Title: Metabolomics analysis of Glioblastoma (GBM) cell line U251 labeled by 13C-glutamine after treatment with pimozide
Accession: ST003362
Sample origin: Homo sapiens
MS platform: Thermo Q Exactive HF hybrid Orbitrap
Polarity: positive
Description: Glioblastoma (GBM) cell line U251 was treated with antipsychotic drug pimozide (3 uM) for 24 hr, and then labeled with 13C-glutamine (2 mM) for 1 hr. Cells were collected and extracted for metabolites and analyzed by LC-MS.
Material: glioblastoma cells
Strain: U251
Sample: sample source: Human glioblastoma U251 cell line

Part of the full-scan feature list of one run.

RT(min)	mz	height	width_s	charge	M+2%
12.48	473.235	1.6e5	9	-	-
12.48	471.221	1.5e5	13	-	-
12.49	454.263	1.7e5	7	-	-
12.49	274.164	3.1e5	10	-	-
12.49	378.209	1.7e5	9	-	-
12.49	271.152	1.6e5	10	-	-
12.49	385.183	4.1e5	21	-	-
12.49	318.190	3.9e5	10	-	-
12.49	334.185	3.5e5	9	1	-
12.49	380.227	3.4e5	7	-	-
12.49	415.194	3.4e5	7	1	-
12.49	477.231	3.2e5	6	1	-
12.49	304.175	3.2e5	23	-	-
12.49	459.222	3.1e5	7	-	-
12.49	109.101	3.0e5	30	-	-
12.49	373.124	2.9e5	38	-	-
12.49	149.023	2.8e5	13	-	-
12.49	311.146	2.8e5	66	-	-
12.49	377.227	2.6e5	109	-	-
12.49	396.222	2.4e5	6	-	-
12.49	313.161	2.3e5	66	-	-
12.49	392.227	2.1e5	9	-	-
12.49	421.254	2.0e5	59	-	-
12.49	439.264	2.0e5	13	-	-
12.49	443.224	2.0e5	20	-	-
12.49	417.209	1.9e5	9	-	-
12.49	288.180	1.7e5	12	-	-
12.49	362.216	1.7e5	10	-	-
12.49	493.224	1.7e5	2	-	-
12.49	408.222	1.7e5	8	-	-
12.49	211.132	1.7e5	38	-	-
12.49	339.140	1.7e5	23	-	-
12.49	253.141	1.6e5	24	-	-
12.49	394.244	1.6e5	7	-	-
12.49	167.106	1.5e5	83	-	-
12.49	387.198	1.5e5	23	-	-
12.49	325.161	1.5e5	23	-	-
12.49	533.259	1.5e5	6	-	-
12.49	484.275	1.5e5	7	1	-
12.49	375.140	1.5e5	8	-	-
